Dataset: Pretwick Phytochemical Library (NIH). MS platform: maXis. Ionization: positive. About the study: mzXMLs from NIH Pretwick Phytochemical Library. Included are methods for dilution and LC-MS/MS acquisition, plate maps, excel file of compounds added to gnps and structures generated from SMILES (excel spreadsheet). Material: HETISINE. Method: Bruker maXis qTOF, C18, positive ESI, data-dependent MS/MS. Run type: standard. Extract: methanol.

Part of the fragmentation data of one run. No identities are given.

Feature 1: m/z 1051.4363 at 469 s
369.2045 1
537.3928 100
538.3975 33
539.3928 11
540.3950 4

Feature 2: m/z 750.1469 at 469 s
148.1247 5
251.0860 5
311.2899 5
385.1770 7
387.2100 9
472.7443 5
487.1705 5
534.2010 5
582.2242 5
594.3649 5
631.4030 7
653.3156 6
693.3417 24
694.3568 8
695.3524 6
696.3538 9
709.2155 5
709.3806 100
710.3807 49
711.3768 42
712.3777 17
747.5347 10

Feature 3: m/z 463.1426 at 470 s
158.9594 58
162.0381 81
179.0121 19
184.8873 87
197.1835 92
207.1353 71
211.0261 60
287.0596 50
351.1638 65
365.0227 100
388.2337 75
429.6847 21
460.4319 42

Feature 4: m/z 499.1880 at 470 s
128.9481 34
158.9599 100
184.8882 32
197.2338 30
210.8295 32
215.1224 31
217.1003 28
219.0901 28
232.0833 28
283.9321 45
317.2740 23
335.1378 24
345.0107 34
362.1953 26
396.1204 26
430.3203 28
436.1905 30
459.3478 40
496.3301 31
497.1285 25
497.2661 24
497.3006 32

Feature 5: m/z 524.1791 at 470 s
167.0392 56
192.9777 40
231.0294 35
236.1273 41
243.1301 79
254.2846 36
271.1411 56
274.1085 56
283.2585 46
284.2676 59
298.3436 40
364.3918 50
381.3041 41
381.3430 51
387.2343 54
521.5212 29
522.2987 33
522.3351 35
522.5943 100

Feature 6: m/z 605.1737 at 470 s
166.9878 34
180.0255 31
180.9935 29
199.0324 31
214.9998 33
228.1043 28
355.0793 39
370.2066 30
372.1681 34
374.7374 33
457.8560 30
491.1514 32
537.3908 94
538.3943 100
539.3999 31
565.8543 37
602.3443 37
602.4030 31
602.8274 29
603.4025 56
603.4439 66
603.4797 34

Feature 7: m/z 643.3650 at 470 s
121.0130 90
121.0286 70
125.8704 59
137.0096 100
147.8099 59
154.0026 57
171.0126 74
173.1310 60
225.9960 49
226.9515 50
253.0673 53
283.2637 64
283.3422 53
284.2701 60
285.8306 72
297.0866 77
314.1126 59
371.1681 51
391.3011 70
423.1828 51
517.3209 51
537.4080 80

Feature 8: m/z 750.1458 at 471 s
219.0609 5
237.1072 5
271.0891 5
305.9860 5
387.1976 8
408.8054 4
522.2900 4
523.2344 5
537.3203 5
631.4304 6
653.3071 11
654.3186 10
693.3569 11
694.3472 15
695.3526 32
708.4656 5
709.3798 100
710.3831 50
711.3767 60
712.3811 24
713.3795 6
714.4093 4

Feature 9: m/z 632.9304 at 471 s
116.1064 76
123.1080 66
158.9571 100
175.0376 61
193.0777 79
210.1050 58
216.1163 64
224.0973 66
226.9457 61
245.8970 73
285.0334 71
293.1685 71
293.7857 66
311.3179 74
356.0742 74
364.2287 71
494.9923 60
554.2634 74
563.3748 61
588.4025 66
606.4059 60
631.3856 69

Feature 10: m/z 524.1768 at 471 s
123.0440 58
126.0559 59
158.9646 46
161.0845 76
163.0354 54
184.8952 79
233.0305 59
252.8839 53
253.0010 61
259.7152 46
283.2638 49
303.8313 54
320.8578 55
369.2675 54
404.8473 50
485.2108 45
505.3411 59
517.2760 74
521.4080 47
521.8080 46
522.4766 54
522.6022 100

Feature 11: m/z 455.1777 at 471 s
109.1039 80
110.9242 67
139.1053 74
158.9596 37
184.8888 100
184.9809 44
185.9648 72
221.0419 93
275.3161 9
301.1383 57
361.8624 63
421.1548 52
453.2601 76

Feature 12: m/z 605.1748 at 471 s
198.0258 32
200.9521 23
212.9940 33
218.9195 27
245.9938 29
247.1220 27
252.8333 30
346.7840 22
350.1873 21
371.1516 22
434.2684 30
537.3923 92
537.6249 21
538.3975 100
539.3887 25
554.4742 30
585.2157 25
588.2191 24
602.3302 24
602.4736 24
603.3466 27
603.4067 41

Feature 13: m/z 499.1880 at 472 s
135.0716 38
152.0774 42
156.1367 42
158.9647 58
174.9718 11
184.8888 52
226.9577 52
243.1210 45
251.1020 56
252.8808 58
395.2537 48
436.8687 100
443.0387 45
454.3455 42
456.9504 40
460.3084 58
496.3438 22
496.4635 22
496.8139 64
497.3553 37
497.5461 26

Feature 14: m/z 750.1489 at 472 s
317.0406 4
401.1975 4
420.8969 5
441.2826 5
487.1769 4
522.2236 6
631.4418 5
653.3171 10
654.3201 5
655.3143 4
655.3578 8
672.6704 4
693.3476 28
694.3535 14
695.3530 9
696.3392 12
709.3744 100
710.2986 5
710.3821 60
711.3751 47
712.3803 26
713.3696 6

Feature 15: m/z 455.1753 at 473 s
123.1167 94
166.1324 32
172.9790 64
204.0844 70
211.0058 11
211.0289 100
253.8815 60
360.0922 70
363.2375 34
371.1588 36
372.1641 100
385.2080 64
427.9205 53
434.9026 40
452.5181 68

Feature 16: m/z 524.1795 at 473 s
120.8613 64
139.9656 73
142.9386 100
191.8980 61
203.9195 82
211.9725 84
212.0449 30
239.1154 64
252.8842 89
284.8147 86
383.1833 64
454.0818 68
467.4622 50
477.2205 77
486.3595 73
521.3482 75
522.5668 82
522.6177 66

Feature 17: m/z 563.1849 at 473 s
158.9605 76
179.0706 56
184.8954 61
192.9499 56
197.0828 76
210.1740 68
226.8764 82
226.9490 55
281.2754 68
282.2702 61
310.3179 90
316.7706 84
349.2303 56
448.2775 56
457.2768 77
463.2803 66
475.8997 52
533.1479 69
533.3593 63
560.4367 60
560.4791 68
561.3896 100

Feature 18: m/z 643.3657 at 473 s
104.9794 34
121.0146 100
128.1379 38
138.0087 37
153.0056 86
154.0149 50
171.0148 64
174.9531 46
179.0733 36
218.9163 32
283.2658 36
317.7562 37
371.1589 34
389.8391 40
391.2945 56
416.6652 41
423.2039 37
585.4123 34
600.3771 40
606.4149 46
640.9361 36
641.4260 36

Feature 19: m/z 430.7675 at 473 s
146.0367 21
158.9710 27
237.1192 22
283.2650 15
284.2876 8
298.2402 23
311.2927 100
312.2844 23
328.1533 37
351.3704 3
371.1435 18
391.2904 25
391.3219 28

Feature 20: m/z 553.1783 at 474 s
111.1169 28
211.2109 29
226.9422 21
267.2743 28
273.0909 28
298.3466 23
299.3477 28
318.1960 23
319.1446 26
413.1945 23
436.0236 31
439.2421 30
459.1936 20
477.8333 30
505.0894 21
518.7788 26
530.7879 31
550.6282 100
551.2674 40
551.3350 44
551.3856 30
551.6298 55

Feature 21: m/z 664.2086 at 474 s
121.0122 41
134.0875 39
159.1274 36
172.1161 36
214.0987 43
219.0574 42
226.9511 100
302.9743 44
311.2953 60
311.3228 36
324.9019 35
330.7830 41
414.7616 41
439.2003 37
464.2228 41
600.3424 45
603.3942 36
626.7951 42
661.3932 75
661.4826 51
662.4130 59
662.4958 38

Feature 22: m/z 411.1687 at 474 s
122.9753 62
181.0548 74
181.1593 56
182.0524 25
201.0758 37
236.9351 21
236.9902 15
240.9654 44
250.0869 58
280.1431 7
311.3071 29
345.1581 54
371.1516 100
391.1956 53
394.2326 57
398.1903 56

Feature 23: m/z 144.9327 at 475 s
103.9540 71
105.9627 38
121.9604 47
130.0693 39
131.0654 75
131.9327 35
131.9635 100
132.0676 45

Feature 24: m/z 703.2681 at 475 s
122.0657 42
207.0609 40
210.0876 45
226.9480 80
332.8320 38
341.7654 43
375.2078 45
387.8419 36
441.7451 44
461.2494 54
462.2533 39
479.2615 100
517.3031 39
591.3911 58
592.3802 86
593.3745 50
664.9505 40
666.4705 54
668.5171 46
680.5506 43
699.9813 51
700.2446 38

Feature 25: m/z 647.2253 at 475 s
112.0443 46
119.0023 58
123.0175 48
131.0722 50
151.0409 44
153.0016 44
164.1886 43
213.0713 54
226.9546 58
274.1383 71
335.2182 48
455.1433 48
473.0971 47
507.4998 45
509.0074 46
532.2849 52
535.3251 88
639.2399 45
643.4315 100
643.4890 45
644.4009 57
645.4109 65

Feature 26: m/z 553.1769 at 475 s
175.1534 26
206.0798 28
211.0407 33
244.8495 31
283.2653 21
296.3223 33
298.3448 41
298.9112 24
299.3484 22
329.2398 22
373.2057 31
384.3145 31
415.2733 22
471.3565 37
485.3247 35
549.8115 26
550.3390 26
550.5584 28
550.6276 60
551.3283 42
551.4100 23
551.6320 100

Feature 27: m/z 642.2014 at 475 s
105.0020 37
119.0066 32
121.0106 98
137.0109 78
139.0184 43
176.1479 37
189.1566 36
197.9754 33
201.1468 32
233.1337 37
234.1407 34
252.9250 40
283.2652 100
373.1711 35
391.3031 35
415.1760 34
417.5030 32
560.4279 38
605.8913 39
606.4058 34
622.8562 38
638.3898 39

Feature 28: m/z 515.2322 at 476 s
105.0020 61
109.1018 69
116.0495 74
121.0169 56
134.0442 76
143.0160 71
158.9672 50
172.1152 100
173.0787 77
174.1145 86
226.9426 69
227.1345 60
233.1185 47
264.9308 48
287.0396 56
313.0942 55
385.1733 53
427.7810 47
456.1119 84
472.1087 53
512.5159 53
513.4030 50

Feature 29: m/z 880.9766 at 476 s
118.0489 14
158.9644 27
172.1159 76
173.1223 21
197.9754 13
241.1173 13
288.0284 14
320.1594 17
337.8543 13
344.4160 20
356.0478 14
390.1421 13
434.1937 13
468.0395 13
471.1032 100
471.1539 20
472.1115 25
473.0986 51
474.1090 21
476.0911 14
525.0910 15
773.5704 19

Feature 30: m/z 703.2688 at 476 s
107.9655 29
126.8279 33
128.9549 27
184.8822 40
226.9558 40
294.9329 29
306.2819 28
329.2145 28
349.1170 36
351.0220 30
367.1356 31
461.2468 52
479.2561 63
576.3660 28
591.3851 100
592.3867 52
593.3848 33
620.4004 32
671.8872 28
673.8279 29
701.4355 35
701.4811 33

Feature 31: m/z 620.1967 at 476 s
129.9853 64
158.9695 48
168.9379 46
221.1425 45
240.9521 47
242.9556 69
243.9471 52
273.1572 45
292.1674 49
296.1750 56
310.3042 46
314.9811 48
538.3864 58
578.3363 45
586.3619 51
598.0781 48
605.1909 53
613.3311 53
617.3776 46
617.4218 71
618.4497 100
618.5258 51

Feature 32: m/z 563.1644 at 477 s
107.0853 28
153.0915 26
179.0674 66
180.0709 27
181.1409 26
184.8921 30
197.0831 75
200.1009 26
226.9533 25
236.1217 28
239.0910 27
281.1055 25
296.0962 30
336.1225 28
372.1760 27
391.2003 45
395.1546 30
448.2574 48
451.2377 74
503.3347 52
560.3848 55
561.3978 100

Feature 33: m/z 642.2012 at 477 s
121.0137 100
137.0066 48
151.0213 44
181.1462 48
209.0101 54
231.0718 52
233.0729 44
278.1420 45
283.2662 55
321.1465 44
391.3020 49
407.3338 49
408.2984 47
420.1505 46
461.2781 50
477.3123 52
516.4116 58
535.3137 45
537.3817 62
584.3817 51
639.4109 46
640.4493 78

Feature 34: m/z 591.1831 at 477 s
131.9898 43
132.9772 50
181.9561 59
256.0110 33
281.2906 38
310.3148 41
312.3084 46
327.2169 38
373.1865 41
422.2296 35
458.5038 41
461.2995 34
463.3836 55
479.2597 77
502.3878 41
503.3965 34
525.2685 39
553.8697 38
554.3757 36
588.4031 38
589.4313 100
589.5954 38

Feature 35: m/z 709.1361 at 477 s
209.0791 39
226.9486 29
251.1177 28
303.2348 35
311.2866 28
321.1430 39
351.2271 29
353.7980 32
389.8311 27
488.3020 30
499.3367 27
534.2151 27
591.3859 29
594.4056 31
595.4041 32
667.3956 29
694.3529 27
705.5162 48
706.3724 29
706.5103 100
707.0550 29
707.4627 47

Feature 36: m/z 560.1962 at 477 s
105.0673 44
114.0928 29
150.1250 31
184.8888 46
193.1307 39
193.9300 45
198.0789 29
208.1292 32
234.1224 28
258.1299 27
276.1224 31
328.6658 34
334.1328 28
335.1417 39
364.3160 37
396.1681 40
446.2531 86
485.4957 30
503.3222 40
527.2823 31
547.2011 30
558.3797 100

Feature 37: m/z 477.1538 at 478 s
125.0589 15
135.0045 15
143.1577 21
144.0903 21
153.0553 49
172.1169 19
173.0786 19
173.1166 18
174.1135 15
210.0788 15
253.0672 31
305.1729 29
317.1570 15
318.8251 16
365.1911 100
366.1998 23
372.1451 17
411.3240 15
424.1701 23
474.3456 17
474.3829 18
475.3304 40

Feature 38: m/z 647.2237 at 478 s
139.0773 31
190.1523 27
205.0872 36
216.1385 28
223.0945 47
224.0993 29
234.1452 26
235.1484 27
244.1335 28
262.1453 26
280.1537 34
302.1294 25
474.2871 32
535.3268 100
536.3247 31
537.3356 42
568.4011 42
586.4016 75
587.4131 38
591.3848 34
644.4000 32
645.4249 54

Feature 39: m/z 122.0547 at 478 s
106.0648 100
107.0697 25
108.0751 32
120.0859 26

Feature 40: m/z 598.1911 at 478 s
151.0310 51
164.9877 55
178.9988 46
184.8860 44
194.9985 51
197.0131 46
203.1331 56
219.1108 61
226.9471 45
244.1646 60
245.1328 50
315.0798 52
329.2432 100
347.1581 44
365.1026 44
467.3677 60
471.3433 48
487.3362 69
505.3333 55
576.3944 70
595.3865 48
596.4532 44

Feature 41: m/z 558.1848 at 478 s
156.0719 39
163.1096 42
181.1220 40
215.1195 40
254.1384 35
270.2831 36
276.1201 37
283.2652 38
285.8806 34
303.1550 34
305.1701 47
316.1158 34
334.1124 37
336.1281 36
388.2389 100
389.2499 98
396.8218 44
400.9200 45
446.2506 75
447.2462 38
500.3761 83
501.3693 62

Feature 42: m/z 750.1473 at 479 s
251.0883 9
315.0532 4
441.2857 3
447.1555 4
489.1775 3
521.2186 4
523.2211 4
598.8925 4
631.4306 6
632.4279 3
653.3126 11
677.2985 3
693.3444 27
694.3530 14
695.3460 13
696.3432 6
709.3777 100
710.3795 53
711.3812 58
712.3795 21
713.3857 4
747.5018 3

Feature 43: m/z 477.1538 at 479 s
116.0515 24
125.0743 24
135.0416 28
137.8357 22
153.0571 100
154.0560 26
171.0692 32
172.1173 26
173.0784 23
174.1195 23
192.0993 22
210.0931 23
253.0637 31
268.0885 26
270.2894 23
304.2785 30
305.1782 26
365.1960 33
366.1927 24
475.0879 22
475.3302 46
475.4046 24

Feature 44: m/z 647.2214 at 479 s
111.0456 47
121.0114 71
137.0078 52
153.0038 90
203.0950 45
234.1464 98
235.1361 53
252.8803 44
262.1450 74
291.1167 57
348.2118 53
391.3158 43
396.2703 45
414.2569 83
504.3474 46
535.3193 100
536.3171 44
537.3279 68
538.3394 48
586.3942 45
590.3982 64
645.4252 55

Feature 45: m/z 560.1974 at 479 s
127.0206 39
161.0583 33
179.0702 61
180.1427 30
190.1241 100
197.0815 69
198.0938 40
219.1194 30
225.0662 30
236.1256 79
254.1394 59
293.1578 34
305.1795 30
339.1464 36
388.2426 67
446.2452 36
448.2629 62
500.3735 45
500.7735 31
501.3658 39
524.3653 30
557.4165 40

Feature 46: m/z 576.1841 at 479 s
117.8866 45
128.9592 52
144.0759 51
177.1157 44
244.8989 44
295.3052 45
309.3298 49
313.2592 48
333.1874 49
352.7987 44
410.1378 53
438.7252 51
466.4255 42
470.3582 59
507.4542 51
521.1981 66
537.2686 41
540.3501 45
546.3068 60
556.7439 46
573.3916 100
573.4415 67

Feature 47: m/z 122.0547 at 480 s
103.9602 31
106.0629 40
107.0751 100
108.0791 16
120.0814 26

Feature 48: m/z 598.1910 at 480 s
133.0901 83
135.0020 69
144.0776 97
158.9625 76
161.0160 90
164.9825 67
177.1078 93
179.0024 81
184.8858 69
186.0920 74
252.8708 95
292.1568 81
339.1501 90
365.2222 69
371.1663 74
465.1326 93
505.3402 88
568.7360 71
569.3674 100
591.0888 85
594.5294 74
595.4022 81

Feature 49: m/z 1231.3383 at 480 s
135.0043 20
255.9278 26
337.1408 19
465.2227 25
474.8623 19
489.3838 21
634.3621 21
668.3308 18
1117.6879 44
1118.5986 22
1118.6444 27
1119.6244 34
1129.6692 18
1156.6632 36
1156.7179 36
1157.6768 100
1158.6787 60
1159.6982 34
1166.9734 19
1175.7026 21
1228.2987 18
1229.2803 23

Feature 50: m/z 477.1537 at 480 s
121.0210 9
125.0599 49
125.1188 9
135.0439 24
136.0515 8
137.0516 7
153.0533 100
154.0570 15
171.0652 25
172.0673 10
173.1192 13
174.1115 11
191.1156 7
204.0188 8
216.8976 8
253.0732 8
304.6985 9
305.1694 30
365.1960 17
417.3039 26
429.2881 8
475.3187 12

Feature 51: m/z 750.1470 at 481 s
161.0928 3
251.0878 4
317.0453 2
333.0650 2
351.0945 3
387.2052 3
463.2284 2
521.2197 3
631.4243 3
632.4280 4
653.3112 6
693.2439 2
693.3459 19
694.3479 12
695.3464 9
696.3525 6
709.3777 100
710.3790 60
711.3776 55
712.3768 20
713.3787 3
747.5108 5

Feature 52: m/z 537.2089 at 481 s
129.9850 43
147.1040 40
155.0638 75
158.0071 46
161.0816 74
185.8883 42
187.1768 58
190.1209 50
208.1330 75
218.0952 100
265.9548 51
273.7754 74
287.1502 68
369.2071 94
371.1507 58
385.1725 53
472.8647 78
488.4373 53
500.6530 39
534.3244 43
534.3612 39
534.6725 71

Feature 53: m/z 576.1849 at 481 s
136.0933 61
200.1033 62
217.0853 51
242.9653 54
302.2057 52
317.8729 65
331.1776 49
371.1579 59
397.7098 67
440.1518 59
451.2696 54
454.4462 59
464.2656 65
477.3069 64
487.3339 54
498.5532 51
510.3273 62
519.1959 49
525.2723 58
537.2366 58
573.3895 100
574.3454 58

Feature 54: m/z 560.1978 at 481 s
99.0835 56
121.0986 46
162.1290 68
197.0830 59
202.9884 50
207.0948 53
208.1231 49
218.1222 58
218.9249 48
232.1357 62
234.1118 51
236.1310 100
254.1395 62
305.1786 49
388.2459 57
389.2374 48
419.2567 76
443.9010 47
448.2634 98
500.3729 86
501.3765 61
540.7801 49

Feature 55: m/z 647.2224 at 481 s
106.9790 58
122.0170 53
138.0086 54
195.0621 56
216.1340 58
235.1554 54
244.1331 56
248.8358 69
261.1310 55
334.1765 54
392.3182 66
477.3243 100
494.8096 62
533.0646 58
535.3286 65
536.3080 76
537.3282 58
577.3830 59
586.3975 80
621.8072 53
645.4620 73
645.4736 57

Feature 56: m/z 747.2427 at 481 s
205.0840 6
206.0961 3
209.9516 2
251.0907 7
315.0551 2
333.0692 3
387.2144 3
388.2056 2
487.1848 4
521.2342 3
631.4255 4
632.4241 3
653.3209 4
687.4655 3
693.3436 20
694.3482 9
695.3441 6
709.3765 100
710.3818 36
711.3745 17
744.5394 2
745.5267 3

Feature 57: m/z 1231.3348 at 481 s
226.9451 19
226.9751 19
333.1654 21
401.2103 21
443.3854 20
559.1223 20
639.3995 19
762.4547 20
949.8668 19
1117.6445 20
1118.6090 53
1119.6211 21
1120.5380 20
1156.6726 31
1157.6910 100
1157.7987 23
1158.6943 94
1159.7046 53
1160.7367 23
1174.6954 21
1175.6914 32
1229.2695 24

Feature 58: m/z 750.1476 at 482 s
223.0939 3
251.0899 4
331.1442 3
387.2108 3
447.1518 2
489.1807 2
575.3440 2
631.4286 4
653.3176 5
654.3035 4
655.3206 3
693.3482 19
694.3489 13
695.3423 8
696.3434 5
709.3783 100
710.3809 51
711.3777 53
712.3788 25
713.3901 6
747.4926 4
748.4886 2

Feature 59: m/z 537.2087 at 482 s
128.9547 94
129.0270 65
129.9899 83
139.1144 98
160.1081 100
162.0911 87
163.1317 65
172.0953 69
184.8804 81
187.2177 73
190.1210 62
208.1360 71
216.9241 52
236.1256 77
281.3087 77
369.2286 71
442.7531 54
459.8977 73
465.2184 87
532.1095 62
532.8489 58
533.8510 81

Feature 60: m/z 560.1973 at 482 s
97.0275 26
136.1073 24
149.0173 26
150.1370 33
168.0283 37
181.1165 26
215.0901 31
236.1250 51
265.9582 27
271.8820 30
276.1153 26
281.2907 32
388.2370 59
439.0796 28
448.2650 100
449.2611 62
451.2699 25
464.7935 33
500.3669 60
501.3712 32
557.3956 38
558.3934 36

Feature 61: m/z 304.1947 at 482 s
103.9562 46
172.1162 33
185.1267 56
212.2365 100
212.8948 21
237.9165 30
250.1468 27
272.1380 18

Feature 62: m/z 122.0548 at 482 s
106.0677 59
107.0728 100
108.0667 28
118.0097 8

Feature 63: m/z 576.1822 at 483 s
158.8589 42
178.0360 68
184.8904 100
187.0925 58
203.8597 41
210.1565 49
233.1425 44
240.9562 49
311.2405 56
371.1698 45
371.2430 62
385.2547 45
449.2006 47
465.4416 46
503.1770 49
532.3607 63
572.4822 56
573.2746 47
573.3541 47
573.4293 97
574.4106 74
574.5604 44
